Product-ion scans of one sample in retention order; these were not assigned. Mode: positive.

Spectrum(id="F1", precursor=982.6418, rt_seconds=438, mzs=[184.0734, 788.6126, 982.6426], intensities=[134, 999, 232])

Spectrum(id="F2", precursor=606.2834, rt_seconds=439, mzs=[159.0811, 205.0409, 213.1643, 214.1673, 215.1423, 216.1469, 223.0522, 224.0550, 241.0627, 243.1745, 244.1778, 271.2055, 272.2092, 279.1146, 280.1180, 297.1249, 298.1284, 335.1771, 336.1812, 343.0868, 344.0892, 361.0945, 362.0984, 438.1295, 493.1898, 494.1930, 550.2556, 604.3948], intensities=[73, 52, 63, 59, 163, 110, 411, 208, 108, 52, 55, 257, 365, 999, 781, 142, 117, 559, 722, 105, 90, 53, 56, 52, 58, 142, 231, 88])

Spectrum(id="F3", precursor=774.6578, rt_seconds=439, mzs=[184.0733, 185.0766, 496.3313, 605.5490, 633.5238, 731.4974, 756.6390, 772.1802, 774.6485], intensities=[321, 42, 7, 7, 10, 23, 8, 12, 999])

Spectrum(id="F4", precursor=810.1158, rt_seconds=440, mzs=[125.0008, 166.0709, 184.0733, 184.1881, 262.2521, 584.5775, 626.5630, 626.5936, 750.5756, 750.5970, 767.6376, 785.6572, 791.6270, 807.6040, 810.1107], intensities=[120, 32, 999, 22, 27, 20, 52, 104, 156, 109, 98, 93, 35, 47, 71])

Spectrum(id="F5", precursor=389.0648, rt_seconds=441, mzs=[116.9692, 134.9795, 152.9909, 195.0359, 371.0555, 389.0677], intensities=[341, 43, 23, 999, 136, 69])

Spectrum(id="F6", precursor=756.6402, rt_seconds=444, mzs=[184.0730, 224.2391, 236.2385, 254.2492, 264.2682, 418.3015, 558.5624, 558.5912, 560.5653, 576.5704, 594.5805, 605.5500, 613.5481, 614.5466, 614.5723, 615.5604, 615.5981, 738.6223, 754.2042], intensities=[83, 32, 257, 21, 104, 21, 118, 25, 32, 479, 49, 38, 35, 26, 39, 310, 59, 999, 39])

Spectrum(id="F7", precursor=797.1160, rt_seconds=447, mzs=[184.0732, 427.0133, 603.0325, 612.5584, 612.5734, 613.5714, 736.5590, 736.5795, 737.5658, 738.5500, 775.5638, 794.1108], intensities=[666, 57, 179, 41, 102, 810, 33, 58, 999, 83, 102, 56])

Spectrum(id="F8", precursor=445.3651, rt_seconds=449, mzs=[137.0626, 139.0766, 195.0381, 341.0144, 427.3839, 445.3647], intensities=[77, 69, 31, 121, 181, 999])

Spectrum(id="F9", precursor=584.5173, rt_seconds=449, mzs=[237.2251, 262.2507, 285.2456, 311.2579, 313.2744, 313.2929, 339.2891, 549.4872, 567.4842, 584.5212], intensities=[41, 35, 102, 213, 276, 133, 129, 999, 88, 168])

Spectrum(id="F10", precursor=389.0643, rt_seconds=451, mzs=[116.9682, 134.9789, 152.9886, 195.0362, 329.0067, 371.0566, 389.0630], intensities=[340, 50, 30, 999, 25, 158, 66])

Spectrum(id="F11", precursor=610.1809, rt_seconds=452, mzs=[73.0515, 147.0641, 221.0838, 265.0181, 266.9993, 281.0516, 285.0121, 326.9669, 355.0697, 371.1025, 400.9790, 415.0353, 489.0565, 577.1250, 593.1596, 610.1841], intensities=[15, 28, 99, 11, 108, 100, 12, 17, 535, 22, 40, 62, 24, 28, 20, 999])

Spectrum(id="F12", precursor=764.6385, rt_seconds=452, mzs=[184.0731, 184.0858, 186.0808, 262.2540, 327.2881, 579.5352, 579.5714, 584.5644, 584.5854, 602.5768, 602.6022, 623.5020, 764.6296], intensities=[65, 16, 23, 78, 22, 591, 12, 19, 25, 33, 19, 26, 999])

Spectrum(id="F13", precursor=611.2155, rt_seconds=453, mzs=[73.0482, 221.0835, 222.0837, 222.0995, 267.0010, 267.9982, 268.0207, 281.0493, 282.0558, 300.0577, 313.2729, 337.2823, 339.2787, 355.0301, 355.0697, 356.0692, 371.1021, 372.0985, 400.9794, 400.9975, 401.9849, 415.0402, 416.0431, 575.5051, 576.4828, 594.1490, 594.1775, 609.2428], intensities=[33, 234, 82, 38, 255, 120, 29, 115, 196, 38, 58, 64, 24, 33, 762, 999, 34, 51, 169, 61, 147, 67, 53, 42, 42, 85, 21, 22])

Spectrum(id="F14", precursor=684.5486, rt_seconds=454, mzs=[201.1250, 215.1808, 227.1795, 311.2318, 339.2871, 339.3073, 383.1401, 385.2896, 439.1969, 495.2656, 551.3308, 607.3849, 649.5168, 667.5300], intensities=[59, 41, 42, 146, 546, 77, 399, 55, 646, 938, 343, 240, 355, 999])

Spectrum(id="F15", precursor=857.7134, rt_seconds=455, mzs=[116.9686, 184.0730, 195.0359, 799.6664, 857.7068], intensities=[93, 67, 999, 213, 123])

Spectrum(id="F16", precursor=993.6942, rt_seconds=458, mzs=[184.0740, 184.0922, 304.0249, 576.3067, 799.6675, 830.5411, 874.5496, 874.6661, 933.6382, 933.6960, 993.7026], intensities=[247, 48, 71, 20, 999, 48, 129, 148, 946, 197, 365])

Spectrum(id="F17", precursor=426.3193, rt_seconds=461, mzs=[86.0955, 118.9209, 121.1024, 162.9457, 180.9567, 184.0841, 222.0171, 240.0258, 264.2684, 294.2064, 417.3177, 426.3189], intensities=[13, 15, 17, 219, 16, 26, 40, 30, 216, 7, 258, 999])

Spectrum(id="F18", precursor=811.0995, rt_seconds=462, mzs=[86.1013, 184.0723, 587.5953, 626.5818, 627.5831, 630.5974, 750.5906, 751.5828, 751.6499], intensities=[34, 129, 63, 332, 898, 39, 142, 999, 28])

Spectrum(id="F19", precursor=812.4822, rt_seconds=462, mzs=[125.0024, 184.0740, 185.0786, 341.3032, 586.5906, 627.5433, 628.5916, 629.5927, 652.5955, 753.5211, 753.6047, 776.5806, 777.6055, 782.6307, 787.6714, 788.6851, 795.6677, 809.6445, 809.6951, 810.0925, 810.6420, 810.6636], intensities=[40, 999, 21, 28, 37, 51, 90, 82, 87, 71, 94, 100, 95, 101, 149, 24, 29, 190, 73, 132, 117, 161])

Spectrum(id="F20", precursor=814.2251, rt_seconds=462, mzs=[125.0004, 184.0740, 795.6742, 811.1168], intensities=[41, 999, 40, 24])

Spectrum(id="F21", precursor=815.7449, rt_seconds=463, mzs=[125.0004, 184.0739, 185.0766, 186.0778, 797.6800, 813.0966], intensities=[25, 999, 296, 107, 61, 50])

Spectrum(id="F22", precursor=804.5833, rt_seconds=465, mzs=[184.0738, 185.0767, 237.0779, 322.3438, 335.3352, 385.2729, 387.9063, 420.3239, 508.2772, 621.4972, 663.5715, 745.4711, 746.6157, 755.2042, 786.5873, 802.0402, 802.0986, 804.5848], intensities=[82, 15, 11, 7, 6, 229, 5, 119, 15, 5, 65, 14, 7, 6, 6, 14, 8, 999])

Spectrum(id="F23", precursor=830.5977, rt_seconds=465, mzs=[184.0736, 185.0793, 348.3676, 385.2737, 446.3366, 508.2829, 604.5997, 668.6622, 689.5902, 771.4752, 771.6014, 772.5980, 809.6489, 812.5997, 828.0085, 830.6017], intensities=[174, 22, 11, 439, 236, 34, 19, 10, 121, 11, 16, 35, 16, 27, 27, 999])

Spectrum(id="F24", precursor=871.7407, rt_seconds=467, mzs=[184.0734, 812.5570, 813.6835, 871.7350], intensities=[215, 26, 999, 137])

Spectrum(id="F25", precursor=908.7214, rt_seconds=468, mzs=[184.0734, 850.6666, 908.7166], intensities=[112, 999, 135])

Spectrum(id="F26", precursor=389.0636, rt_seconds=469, mzs=[116.9688, 134.9798, 152.9895, 195.0361, 371.0550, 389.0609], intensities=[338, 47, 38, 999, 162, 41])

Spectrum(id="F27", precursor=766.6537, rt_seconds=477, mzs=[184.0757, 224.2380, 236.2376, 252.2748, 264.2675, 282.2793, 368.3896, 574.5830, 574.6021, 581.5413, 586.5874, 588.6048, 588.6241, 604.5887, 604.6118, 764.2040, 766.6526], intensities=[50, 12, 61, 10, 116, 8, 6, 8, 7, 41, 88, 15, 13, 8, 32, 6, 999])

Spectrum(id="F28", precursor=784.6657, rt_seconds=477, mzs=[184.0730, 185.0788, 219.1760, 236.2368, 250.2531, 264.2670, 364.2968, 365.2982, 586.5923, 588.6118, 604.5993, 622.6098, 643.6001, 749.6206, 766.6537, 784.6658], intensities=[504, 25, 28, 132, 20, 164, 33, 28, 130, 32, 542, 47, 159, 23, 999, 604])

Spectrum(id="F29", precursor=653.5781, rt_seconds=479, mzs=[59.0635, 59.0712, 264.2732, 265.2701, 282.2817, 338.2818, 618.5538, 635.6059, 653.5768], intensities=[246, 195, 132, 22, 91, 75, 67, 273, 999])

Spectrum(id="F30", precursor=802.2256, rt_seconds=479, mzs=[125.0008, 184.0731, 783.6714, 799.1143], intensities=[47, 999, 50, 36])

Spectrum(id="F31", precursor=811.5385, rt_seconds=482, mzs=[184.0734, 185.0763, 217.0180, 251.2551, 262.2544, 263.2586, 264.2691, 265.2765, 613.6090, 613.6275, 615.6300, 617.1884, 617.5106, 617.5700, 628.5422, 628.5912, 630.6154, 631.6176, 643.5315, 649.6193, 649.6485, 670.6154, 752.5378, 752.5736, 752.5997, 792.6492, 793.6721, 809.1300], intensities=[727, 47, 495, 51, 121, 45, 39, 46, 88, 48, 37, 25, 999, 98, 24, 40, 60, 306, 24, 34, 42, 33, 44, 52, 80, 27, 708, 32])

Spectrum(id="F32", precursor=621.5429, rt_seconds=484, mzs=[247.2441, 251.2566, 252.2619, 262.2540, 263.2573, 264.2709, 265.2488, 265.2676, 280.2593, 281.2674, 282.2805, 339.2918, 340.3682, 341.3109, 427.0164, 509.1745, 524.3446, 585.5811, 602.5900, 603.5326, 603.5901, 621.5400], intensities=[34, 37, 20, 175, 223, 31, 28, 30, 34, 55, 22, 434, 29, 29, 28, 31, 37, 70, 47, 521, 999, 623])

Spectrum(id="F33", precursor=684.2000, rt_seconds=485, mzs=[147.0629, 207.0344, 221.0852, 266.9985, 281.0521, 295.0992, 341.0179, 355.0677, 400.9850, 429.0903, 429.1349, 489.9370, 580.0751, 667.1753, 684.2018], intensities=[10, 17, 64, 34, 63, 18, 183, 113, 51, 322, 10, 23, 11, 12, 999])

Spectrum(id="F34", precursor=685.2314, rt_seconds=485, mzs=[73.0492, 147.0648, 195.0362, 207.0313, 208.0365, 217.0221, 221.0853, 222.0865, 266.9958, 267.9940, 281.0458, 281.0624, 341.0172, 342.0188, 355.0651, 356.0671, 393.0337, 401.9883, 429.0767, 429.1019, 430.0872, 490.0540, 531.0278, 603.0361, 625.0450], intensities=[52, 278, 64, 311, 66, 188, 280, 167, 83, 150, 162, 51, 894, 999, 466, 760, 541, 255, 359, 201, 919, 101, 106, 300, 115])

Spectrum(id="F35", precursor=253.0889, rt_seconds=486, mzs=[59.0643, 88.9393, 114.9527, 116.9688, 134.9788, 152.9882, 195.0356, 253.0893], intensities=[399, 24, 36, 755, 70, 26, 999, 89])

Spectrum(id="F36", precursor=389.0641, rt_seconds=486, mzs=[116.9688, 134.9790, 195.0363, 371.0553, 389.0656], intensities=[342, 50, 999, 145, 42])

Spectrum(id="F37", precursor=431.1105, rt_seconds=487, mzs=[116.9687, 134.9805, 195.0359, 237.0840, 431.1105], intensities=[217, 43, 674, 999, 62])

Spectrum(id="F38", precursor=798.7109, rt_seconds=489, mzs=[184.0722, 250.2530, 264.2690, 588.6039, 600.6108, 602.6094, 618.6191, 636.6283, 780.6699], intensities=[24, 30, 210, 27, 117, 25, 451, 59, 999])

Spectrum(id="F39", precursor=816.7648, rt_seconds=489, mzs=[125.0002, 184.0739, 185.0763, 798.6925, 814.1107], intensities=[44, 999, 279, 107, 87])

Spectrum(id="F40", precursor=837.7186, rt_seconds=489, mzs=[184.0732, 654.6159, 778.6077, 835.0241], intensities=[22, 506, 999, 33])

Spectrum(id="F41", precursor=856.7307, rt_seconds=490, mzs=[184.0735, 655.6210, 656.6224, 656.6580, 671.5839, 676.6693, 694.6537, 715.5746, 718.6060, 761.5172, 780.5963, 780.6234, 796.5598, 797.5859, 798.6533, 839.6802, 856.7395], intensities=[999, 145, 336, 121, 49, 73, 149, 50, 76, 195, 184, 303, 106, 285, 80, 308, 776])

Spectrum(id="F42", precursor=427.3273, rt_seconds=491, mzs=[118.9245, 162.9468, 232.9874, 264.2638, 418.3326, 427.3279], intensities=[40, 280, 223, 277, 598, 999])

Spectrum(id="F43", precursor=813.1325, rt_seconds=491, mzs=[184.0736, 184.0840, 265.2711, 339.2852, 458.8185], intensities=[678, 136, 217, 246, 999])

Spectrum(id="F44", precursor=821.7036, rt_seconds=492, mzs=[124.9992, 184.0736, 264.2700, 608.6267, 614.6281, 632.6200, 638.6422, 738.5893, 762.5631, 762.6328, 797.7037, 815.6935, 819.1330, 821.7069], intensities=[15, 156, 5, 9, 20, 6, 100, 5, 6, 183, 29, 55, 7, 999])

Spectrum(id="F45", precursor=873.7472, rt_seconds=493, mzs=[184.0736, 815.6978, 873.7499], intensities=[228, 999, 109])

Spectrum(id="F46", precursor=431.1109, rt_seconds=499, mzs=[116.9696, 195.0359, 237.0831, 431.1075], intensities=[153, 721, 999, 103])

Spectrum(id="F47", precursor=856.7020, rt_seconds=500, mzs=[184.0738, 185.0767, 186.0771, 673.5146, 761.5015, 797.5975, 813.5828, 853.9951, 854.7026, 856.7048], intensities=[139, 25, 8, 6, 9, 7, 13, 9, 7, 999])

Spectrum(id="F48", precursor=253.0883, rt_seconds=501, mzs=[59.0640, 88.9386, 114.9541, 116.9688, 134.9798, 152.9906, 195.0362, 253.0910], intensities=[439, 29, 33, 733, 68, 31, 999, 78])

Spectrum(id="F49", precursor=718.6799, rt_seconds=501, mzs=[59.0626, 59.0877, 184.0709, 184.0897, 718.6788], intensities=[112, 100, 66, 132, 999])

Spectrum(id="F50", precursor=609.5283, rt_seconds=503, mzs=[119.0843, 133.0913, 415.2046, 591.5100, 609.5304], intensities=[15, 63, 308, 33, 999])

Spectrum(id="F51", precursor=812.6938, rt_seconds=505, mzs=[184.0741, 264.2695, 282.2793, 602.6219, 614.6239, 627.5311, 632.6328, 650.6418, 671.6299, 794.6834, 812.6870], intensities=[120, 220, 24, 21, 114, 21, 432, 48, 78, 999, 609])

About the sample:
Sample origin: Homo sapiens
Study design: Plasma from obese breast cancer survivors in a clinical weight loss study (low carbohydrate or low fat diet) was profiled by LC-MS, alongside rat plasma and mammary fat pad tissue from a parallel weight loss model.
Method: QTOF positive mode
Material: plasma
Project: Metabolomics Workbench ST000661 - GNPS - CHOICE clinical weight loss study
